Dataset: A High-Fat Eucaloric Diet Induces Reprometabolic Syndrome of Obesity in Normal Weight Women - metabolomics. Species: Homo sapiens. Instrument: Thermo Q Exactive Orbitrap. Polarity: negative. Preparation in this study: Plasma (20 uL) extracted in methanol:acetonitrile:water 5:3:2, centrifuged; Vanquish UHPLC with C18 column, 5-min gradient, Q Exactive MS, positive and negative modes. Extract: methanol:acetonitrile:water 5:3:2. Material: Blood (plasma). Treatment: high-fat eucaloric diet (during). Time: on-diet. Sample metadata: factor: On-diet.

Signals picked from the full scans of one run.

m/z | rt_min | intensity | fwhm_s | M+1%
165.091 | 1.94 | 1.5e5 | 5 | -
622.335 | 1.94 | 1.4e5 | 9 | 37
367.216 | 1.94 | 1.1e5 | 2 | -
636.351 | 1.94 | 1.0e5 | 9 | -
151.039 | 1.94 | 9.9e4 | 3 | -
305.033 | 1.94 | 8.2e4 | 5 | -
871.692 | 1.94 | 6.9e4 | 6 | -
760.514 | 1.94 | 4.5e4 | 8 | -
831.596 | 1.94 | 4.3e4 | 11 | -
101.932 | 1.94 | 3.9e4 | 5 | -
180.077 | 1.94 | 3.7e4 | 3 | -
407.208 | 1.95 | 3.3e5 | 2 | -
307.195 | 1.95 | 2.4e5 | 3 | -
331.192 | 1.95 | 1.1e5 | 2 | -
303.200 | 1.95 | 1.1e5 | 3 | -
183.102 | 1.95 | 8.1e4 | 5 | -
203.046 | 1.95 | 7.5e4 | 2 | -
67.029 | 1.95 | 5.3e4 | 6 | -
857.676 | 1.95 | 5.3e4 | 10 | -
208.118 | 1.95 | 4.5e4 | 3 | -
205.107 | 1.95 | 4.1e4 | 4 | -
337.206 | 1.95 | 2.5e5 | 2 | -
208.105 | 1.95 | 1.9e5 | 6 | -
305.180 | 1.95 | 5.0e4 | 10 | -
187.062 | 1.95 | 3.4e4 | 3 | -
761.582 | 1.96 | 1.2e5 | 13 | 52
842.552 | 1.96 | 6.8e4 | 5 | 60
838.562 | 1.96 | 6.8e4 | 7 | -
291.164 | 1.96 | 5.5e4 | 4 | -
253.145 | 1.96 | 3.5e4 | 3 | -
150.001 | 1.97 | 2.8e5 | 2 | -
162.099 | 1.97 | 2.1e5 | 6 | -
556.353 | 1.97 | 2.0e5 | 7 | -
602.347 | 1.97 | 1.1e5 | 5 | -
588.331 | 1.97 | 8.6e4 | 6 | -
295.086 | 1.97 | 5.9e4 | 3 | -
361.166 | 1.97 | 5.4e4 | 1 | -
122.023 | 1.97 | 5.1e4 | 4 | -
748.570 | 1.97 | 4.9e4 | 6 | -
199.133 | 1.97 | 1.9e5 | 4 | -
804.576 | 1.97 | 1.7e5 | 23 | -
381.232 | 1.97 | 1.7e5 | 2 | -
834.529 | 1.97 | 1.7e5 | 7 | 55
161.035 | 1.97 | 1.6e5 | 2 | -
333.208 | 1.97 | 1.4e5 | 3 | -
500.279 | 1.97 | 1.2e5 | 9 | -
810.530 | 1.97 | 8.1e4 | 9 | -
433.263 | 1.97 | 8.0e4 | 16 | -
373.242 | 1.97 | 7.9e4 | 6 | -
353.217 | 1.97 | 7.3e4 | 3 | -
284.104 | 1.97 | 5.6e4 | 3 | -
371.084 | 1.97 | 5.5e4 | 5 | -
268.192 | 1.97 | 5.2e4 | 6 | -
238.097 | 1.97 | 4.9e4 | 5 | -
125.023 | 1.97 | 4.8e4 | 10 | -
343.071 | 1.97 | 4.5e4 | 4 | -
417.341 | 1.97 | 4.0e4 | 6 | -
156.004 | 1.97 | 3.6e4 | 5 | -
137.023 | 1.97 | 3.5e4 | 7 | -
257.176 | 1.98 | 1.5e5 | 6 | -
321.211 | 1.98 | 1.3e5 | 2 | -
788.545 | 1.98 | 1.2e5 | 7 | -
351.221 | 1.98 | 1.0e5 | 3 | -
790.562 | 1.98 | 9.9e4 | 28 | -
580.327 | 1.98 | 7.9e4 | 5 | -
425.258 | 1.98 | 6.8e4 | 2 | -
188.071 | 1.98 | 5.4e4 | 2 | -
538.352 | 1.98 | 4.3e4 | 5 | -
283.192 | 1.98 | 2.2e5 | 13 | 19
885.551 | 1.98 | 1.3e5 | 12 | 70
277.144 | 1.98 | 1.0e5 | 3 | -
747.567 | 1.98 | 9.9e4 | 8 | -
225.113 | 1.98 | 6.4e4 | 8 | -
666.399 | 1.98 | 6.1e4 | 14 | -
652.384 | 1.98 | 5.6e4 | 11 | -
211.134 | 1.98 | 5.5e4 | 7 | -
357.087 | 1.98 | 5.1e4 | 6 | -
719.535 | 1.98 | 4.9e4 | 4 | -
638.369 | 1.98 | 4.3e4 | 9 | -
152.034 | 1.99 | 1.5e5 | 3 | -
604.363 | 1.99 | 1.2e5 | 6 | -
419.248 | 1.99 | 1.1e5 | 8 | -
526.315 | 1.99 | 6.1e4 | 11 | -
733.551 | 1.99 | 5.5e4 | 8 | -
431.247 | 1.99 | 4.7e4 | 9 | -
778.560 | 1.99 | 2.6e5 | 21 | -
806.591 | 1.99 | 5.5e4 | 17 | -
908.564 | 1.99 | 4.9e4 | 9 | -
371.227 | 1.99 | 4.7e4 | 13 | -
473.283 | 2.00 | 1.5e5 | 3 | 41
343.213 | 2.00 | 1.5e5 | 4 | -
590.347 | 2.00 | 8.0e4 | 8 | -
395.248 | 2.00 | 4.8e4 | 2 | -
646.335 | 2.00 | 4.8e4 | 5 | -
680.415 | 2.00 | 4.6e4 | 10 | -
160.935 | 2.00 | 4.6e4 | 12 | -
270.208 | 2.01 | 1.4e5 | 3 | -
632.319 | 2.01 | 6.2e4 | 6 | -
417.232 | 2.01 | 5.2e4 | 7 | -
200.094 | 2.01 | 4.5e4 | 4 | -
850.561 | 2.01 | 2.4e5 | 22 | 54
199.170 | 2.01 | 1.7e5 | 6 | -
528.274 | 2.01 | 6.5e4 | 5 | -
299.198 | 2.01 | 5.8e4 | 1 | -
894.549 | 2.01 | 5.7e4 | 13 | -
524.148 | 2.01 | 5.7e4 | 5 | -
599.321 | 2.01 | 4.0e4 | 3 | -
197.118 | 2.01 | 3.9e4 | 8 | -
497.129 | 2.02 | 4.4e4 | 4 | -
241.145 | 2.02 | 4.1e4 | 5 | -
313.166 | 2.02 | 3.5e4 | 2 | -
211.127 | 2.02 | 1.0e5 | 9 | -
141.010 | 2.02 | 3.9e4 | 11 | -
281.140 | 2.02 | 3.6e4 | 4 | -
313.121 | 2.03 | 5.3e4 | 2 | -
215.165 | 2.04 | 2.1e5 | 10 | -
297.047 | 2.04 | 1.7e5 | 3 | -
521.119 | 2.04 | 6.4e4 | 8 | -
269.176 | 2.04 | 6.2e4 | 13 | -
433.237 | 2.04 | 4.1e4 | 2 | -
153.091 | 2.04 | 2.1e5 | 4 | -
125.096 | 2.04 | 6.4e4 | 3 | -
248.961 | 2.04 | 6.0e4 | 10 | -
257.133 | 2.04 | 4.0e4 | 4 | -
298.047 | 2.04 | 3.7e4 | 2 | -
478.294 | 2.05 | 2.7e5 | 5 | 27
215.051 | 2.05 | 1.4e5 | 2 | -
300.102 | 2.05 | 5.9e4 | 5 | -
262.976 | 2.05 | 5.4e4 | 12 | -
507.158 | 2.05 | 5.0e4 | 6 | -
156.056 | 2.05 | 3.7e4 | 2 | -
213.149 | 2.05 | 1.9e5 | 11 | -
184.915 | 2.05 | 1.2e5 | 17 | -
421.263 | 2.05 | 9.7e4 | 20 | -
155.107 | 2.05 | 8.7e4 | 9 | -
291.160 | 2.05 | 6.8e4 | 4 | -
319.195 | 2.05 | 6.5e4 | 7 | -
776.545 | 2.05 | 6.2e4 | 20 | -
389.238 | 2.05 | 5.0e4 | 9 | -
99.007 | 2.05 | 3.6e4 | 7 | -
229.144 | 2.05 | 3.4e4 | 3 | -
503.109 | 2.06 | 2.7e5 | 9 | 35
566.347 | 2.06 | 1.8e5 | 9 | -
425.131 | 2.06 | 1.0e5 | 13 | -
191.107 | 2.06 | 6.9e4 | 10 | -
626.347 | 2.06 | 6.9e4 | 8 | -
422.258 | 2.06 | 6.0e4 | 8 | -
538.316 | 2.06 | 4.6e4 | 4 | -
755.580 | 2.06 | 3.2e4 | 2 | -
299.187 | 2.06 | 8.2e4 | 4 | -
215.010 | 2.06 | 6.9e4 | 31 | -
155.070 | 2.06 | 3.2e4 | 4 | -
224.027 | 2.07 | 1.8e5 | 3 | -
311.118 | 2.07 | 1.4e5 | 8 | -
91.021 | 2.07 | 8.3e4 | 2 | -
360.266 | 2.07 | 4.7e4 | 5 | -
285.066 | 2.08 | 1.5e5 | 3 | -
281.176 | 2.08 | 3.6e4 | 3 | -
359.245 | 2.08 | 3.1e4 | 1 | -
431.177 | 2.08 | 1.9e5 | 3 | 24
286.203 | 2.08 | 1.5e5 | 2 | -
271.192 | 2.08 | 1.4e5 | 3 | -
226.181 | 2.08 | 6.2e4 | 2 | -
526.294 | 2.08 | 5.3e4 | 3 | -
319.177 | 2.08 | 5.0e4 | 10 | -
359.263 | 2.09 | 2.3e5 | 8 | -
853.580 | 2.09 | 1.3e5 | 22 | -
102.955 | 2.09 | 9.0e4 | 27 | -
339.236 | 2.09 | 7.3e4 | 17 | -
552.332 | 2.09 | 6.9e4 | 6 | -
497.168 | 2.09 | 6.8e4 | 10 | -
455.276 | 2.09 | 5.0e4 | 2 | -
365.183 | 2.09 | 8.9e4 | 9 | -
164.950 | 2.09 | 7.6e4 | 2 | -
379.198 | 2.09 | 5.2e4 | 6 | -
524.279 | 2.09 | 5.1e4 | 4 | -
419.152 | 2.10 | 3.1e5 | 13 | 27
167.107 | 2.10 | 2.1e5 | 3 | -
277.145 | 2.10 | 1.5e5 | 4 | -
435.279 | 2.10 | 9.0e4 | 13 | -
407.283 | 2.10 | 7.6e4 | 19 | -
223.134 | 2.10 | 6.0e4 | 6 | -
487.198 | 2.10 | 4.9e4 | 4 | -
72.992 | 2.10 | 3.7e4 | 3 | -
580.363 | 2.10 | 3.3e5 | 12 | 29
417.268 | 2.10 | 3.1e5 | 15 | 27
403.253 | 2.10 | 3.0e5 | 11 | -
282.208 | 2.10 | 2.8e5 | 6 | 18
209.118 | 2.10 | 1.9e5 | 12 | -
168.989 | 2.10 | 4.5e4 | 3 | -
225.186 | 2.11 | 5.3e4 | 1 | -
181.123 | 2.11 | 3.3e4 | 3 | -
447.171 | 2.12 | 1.4e5 | 14 | -
367.198 | 2.12 | 7.0e4 | 9 | -
467.208 | 2.12 | 6.0e4 | 10 | -
436.283 | 2.12 | 4.5e4 | 6 | -
91.842 | 2.12 | 4.2e4 | 13 | -
426.133 | 2.12 | 4.0e4 | 3 | -
193.123 | 2.12 | 2.7e5 | 3 | -
852.576 | 2.12 | 2.3e5 | 22 | -
420.287 | 2.12 | 1.2e5 | 9 | -
411.385 | 2.12 | 7.9e4 | 5 | -
493.336 | 2.12 | 6.6e4 | 2 | -
448.171 | 2.13 | 9.1e4 | 7 | -
353.184 | 2.13 | 6.2e4 | 7 | -
470.195 | 2.13 | 5.3e4 | 3 | -
347.226 | 2.13 | 4.4e4 | 4 | -
444.198 | 2.13 | 2.9e5 | 11 | -
865.581 | 2.13 | 2.2e5 | 21 | -
793.580 | 2.13 | 1.7e5 | 22 | -
309.208 | 2.13 | 1.1e5 | 7 | -
371.066 | 2.13 | 7.6e4 | 2 | -
93.399 | 2.13 | 6.1e4 | 24 | -
887.564 | 2.13 | 4.1e4 | 6 | -
300.101 | 2.13 | 4.0e4 | 3 | -
791.565 | 2.13 | 3.9e4 | 2 | -
211.134 | 2.14 | 3.9e5 | 2 | 13
459.203 | 2.14 | 2.8e5 | 4 | 28
818.591 | 2.14 | 2.3e5 | 27 | -
404.256 | 2.14 | 7.2e4 | 11 | -
405.250 | 2.14 | 6.9e4 | 10 | -
876.576 | 2.14 | 4.9e4 | 13 | -
311.014 | 2.14 | 4.4e4 | 11 | -
361.242 | 2.14 | 4.4e4 | 5 | -
481.266 | 2.14 | 8.3e4 | 10 | -
353.209 | 2.15 | 1.0e5 | 3 | -
283.110 | 2.15 | 5.6e4 | 4 | -
329.234 | 2.15 | 4.6e4 | 5 | -
434.154 | 2.15 | 4.5e4 | 6 | -
722.514 | 2.15 | 3.7e4 | 5 | -
225.110 | 2.16 | 1.2e5 | 2 | -
213.186 | 2.16 | 9.2e4 | 6 | -
229.181 | 2.16 | 2.6e5 | 7 | -
371.244 | 2.16 | 9.7e4 | 4 | -
487.419 | 2.16 | 9.0e4 | 2 | -
501.111 | 2.16 | 5.0e4 | 14 | -
384.177 | 2.17 | 3.1e5 | 11 | -
285.207 | 2.17 | 2.2e5 | 3 | -
433.152 | 2.17 | 1.8e5 | 10 | -
431.177 | 2.17 | 1.5e5 | 4 | -
385.171 | 2.17 | 1.5e5 | 11 | -
357.247 | 2.17 | 1.3e5 | 15 | -
463.329 | 2.17 | 1.0e5 | 2 | -
491.144 | 2.17 | 9.3e4 | 9 | -
459.276 | 2.17 | 6.2e4 | 2 | -
729.564 | 2.17 | 5.0e4 | 4 | -
365.141 | 2.17 | 4.7e4 | 7 | -
474.879 | 2.17 | 4.7e4 | 1 | -
91.020 | 2.18 | 1.6e5 | 1 | -
225.149 | 2.18 | 1.3e5 | 3 | -
817.581 | 2.19 | 2.8e5 | 22 | -
297.047 | 2.19 | 2.0e5 | 2 | -
805.580 | 2.19 | 9.0e4 | 12 | -
830.593 | 2.19 | 8.3e4 | 29 | -
106.043 | 2.19 | 5.6e4 | 3 | -
79.029 | 2.19 | 5.5e4 | 3 | -
752.560 | 2.19 | 4.4e4 | 6 | -
84.020 | 2.19 | 4.2e4 | 4 | -
866.592 | 2.19 | 3.7e5 | 24 | 51
864.577 | 2.19 | 3.6e5 | 22 | -
842.587 | 2.19 | 2.7e5 | 25 | -
253.181 | 2.19 | 1.4e5 | 3 | -
359.084 | 2.19 | 1.3e5 | 2 | -
445.369 | 2.19 | 8.4e4 | 9 | -
700.530 | 2.19 | 7.3e4 | 27 | -
819.596 | 2.20 | 1.2e5 | 20 | 65
375.258 | 2.20 | 5.9e4 | 18 | -
241.181 | 2.21 | 2.4e5 | 8 | -
255.197 | 2.21 | 2.1e5 | 8 | -
854.589 | 2.21 | 7.9e4 | 24 | -
521.395 | 2.21 | 6.8e4 | 3 | -
381.196 | 2.21 | 5.7e4 | 10 | -
257.176 | 2.21 | 3.6e5 | 2 | -
426.188 | 2.21 | 3.3e5 | 16 | -
404.292 | 2.21 | 1.6e5 | 19 | -
421.300 | 2.21 | 1.1e5 | 11 | -
94.040 | 2.21 | 8.7e4 | 3 | -
467.252 | 2.21 | 8.2e4 | 30 | -
92.032 | 2.21 | 6.9e4 | 8 | -
653.360 | 2.21 | 6.6e4 | 8 | -
315.254 | 2.22 | 1.3e5 | 4 | -
843.593 | 2.22 | 8.6e4 | 29 | -
845.611 | 2.22 | 7.7e4 | 19 | -
418.344 | 2.22 | 5.4e4 | 9 | -
299.223 | 2.23 | 7.9e4 | 3 | -
345.283 | 2.23 | 5.3e4 | 8 | -
405.305 | 2.23 | 3.3e5 | 13 | 28
307.194 | 2.23 | 2.3e5 | 14 | -
477.344 | 2.23 | 1.6e5 | 2 | -
353.208 | 2.23 | 1.6e5 | 4 | -
239.126 | 2.23 | 1.5e5 | 2 | -
253.142 | 2.23 | 6.4e4 | 2 | -
532.250 | 2.23 | 4.1e4 | 2 | -
501.435 | 2.24 | 1.6e5 | 2 | -
579.412 | 2.24 | 1.0e5 | 1 | -
450.297 | 2.24 | 6.7e4 | 10 | -
451.292 | 2.24 | 5.4e4 | 5 | -
72.992 | 2.24 | 4.9e4 | 8 | -
269.249 | 2.24 | 3.8e4 | 2 | -
343.268 | 2.24 | 7.8e4 | 22 | -
295.228 | 2.25 | 2.2e5 | 3 | -
237.150 | 2.25 | 1.6e5 | 2 | -
272.232 | 2.25 | 7.4e4 | 3 | -
351.226 | 2.25 | 6.4e4 | 8 | -
160.934 | 2.25 | 5.1e4 | 7 | -
750.544 | 2.25 | 3.9e4 | 4 | -
243.197 | 2.26 | 2.6e5 | 8 | -
90.008 | 2.26 | 2.5e5 | 2 | -
227.201 | 2.26 | 2.1e5 | 3 | -
341.174 | 2.26 | 2.1e5 | 12 | -
611.406 | 2.26 | 1.5e5 | 7 | -
368.218 | 2.26 | 8.7e4 | 13 | -
267.197 | 2.26 | 7.5e4 | 7 | -
124.058 | 2.26 | 6.3e4 | 6 | -
351.181 | 2.26 | 6.2e4 | 14 | -
148.087 | 2.26 | 5.4e4 | 3 | -
149.054 | 2.26 | 4.7e4 | 3 | -
271.228 | 2.27 | 3.4e5 | 3 | -
253.181 | 2.27 | 7.9e4 | 2 | -
612.407 | 2.28 | 8.1e4 | 9 | -
203.057 | 2.28 | 7.9e4 | 8 | -
162.030 | 2.28 | 5.5e4 | 4 | -
449.295 | 2.28 | 2.0e5 | 12 | -
367.225 | 2.28 | 1.3e5 | 10 | -
343.171 | 2.28 | 9.0e4 | 15 | -
439.256 | 2.28 | 5.7e4 | 8 | -
522.261 | 2.28 | 4.9e4 | 7 | -
365.195 | 2.28 | 4.7e4 | 3 | -
98.035 | 2.29 | 2.2e5 | 2 | -
431.318 | 2.29 | 1.3e5 | 3 | -
549.290 | 2.29 | 1.2e5 | 22 | -
162.086 | 2.29 | 7.0e4 | 6 | -
232.084 | 2.29 | 6.3e4 | 6 | -
168.077 | 2.29 | 4.9e4 | 6 | -
657.336 | 2.29 | 4.8e4 | 2 | -
429.302 | 2.29 | 1.2e5 | 2 | -
247.170 | 2.29 | 1.2e5 | 2 | -
137.054 | 2.29 | 8.1e4 | 4 | -
166.040 | 2.31 | 3.4e5 | 2 | -
149.009 | 2.31 | 1.9e5 | 2 | -
313.239 | 2.31 | 1.8e5 | 6 | -
433.103 | 2.31 | 1.1e5 | 2 | -
126.030 | 2.31 | 4.2e4 | 3 | -
387.098 | 2.31 | 9.7e4 | 1 | -
298.247 | 2.31 | 5.9e4 | 4 | -
153.066 | 2.31 | 4.5e4 | 2 | -
427.182 | 2.32 | 1.4e5 | 17 | -
545.265 | 2.32 | 1.3e5 | 24 | -
587.239 | 2.32 | 1.0e5 | 18 | -
451.292 | 2.32 | 5.4e4 | 4 | -
536.277 | 2.32 | 5.0e4 | 3 | -
147.055 | 2.32 | 5.9e4 | 5 | -
103.039 | 2.32 | 5.1e4 | 3 | -
389.336 | 2.33 | 1.4e5 | 9 | -
389.331 | 2.33 | 1.1e5 | 9 | -
129.045 | 2.33 | 8.8e4 | 11 | -
229.121 | 2.33 | 7.4e4 | 5 | -
158.035 | 2.33 | 7.4e4 | 21 | -
145.059 | 2.33 | 7.2e4 | 7 | -
199.062 | 2.33 | 6.9e4 | 5 | -
179.093 | 2.33 | 6.7e4 | 9 | -
279.111 | 2.33 | 6.5e4 | 3 | -
147.075 | 2.33 | 6.3e4 | 5 | -
269.116 | 2.33 | 5.4e4 | 8 | -
173.057 | 2.33 | 5.3e4 | 4 | -
236.094 | 2.33 | 5.3e4 | 3 | -
246.100 | 2.33 | 5.2e4 | 4 | -
467.233 | 2.33 | 2.9e5 | 26 | -
283.228 | 2.33 | 1.0e5 | 3 | -
467.322 | 2.33 | 7.2e4 | 3 | -
366.268 | 2.33 | 5.4e4 | 4 | -
285.244 | 2.33 | 5.1e4 | 4 | -
722.514 | 2.33 | 4.2e4 | 3 | -
443.280 | 2.34 | 9.5e4 | 2 | -
178.073 | 2.34 | 6.7e4 | 5 | -
528.256 | 2.34 | 5.0e4 | 8 | -
242.116 | 2.34 | 5.9e4 | 3 | -
785.671 | 2.34 | 5.3e4 | 4 | -
197.058 | 2.35 | 7.1e4 | 4 | -
375.274 | 2.35 | 5.8e4 | 3 | -
72.992 | 2.35 | 5.4e4 | 3 | -
250.145 | 2.36 | 3.1e5 | 2 | -
91.002 | 2.36 | 5.1e4 | 2 | -
195.067 | 2.36 | 7.6e4 | 7 | -
185.057 | 2.36 | 6.6e4 | 3 | -
180.972 | 2.36 | 5.2e4 | 2 | -
409.262 | 2.37 | 1.3e5 | 14 | -
115.919 | 2.37 | 6.8e4 | 2 | -
84.020 | 2.37 | 5.7e4 | 4 | -
211.170 | 2.38 | 2.4e5 | 2 | -
293.127 | 2.38 | 9.3e4 | 5 | -
617.063 | 2.38 | 7.8e4 | 2 | -
120.043 | 2.38 | 6.7e4 | 2 | -
291.112 | 2.38 | 6.2e4 | 4 | -
147.055 | 2.38 | 4.7e4 | 2 | -
139.061 | 2.38 | 4.8e4 | 3 | -
257.212 | 2.39 | 1.6e5 | 7 | -
106.036 | 2.39 | 1.6e5 | 11 | -
297.047 | 2.39 | 1.1e5 | 2 | -
201.097 | 2.39 | 7.2e4 | 5 | -
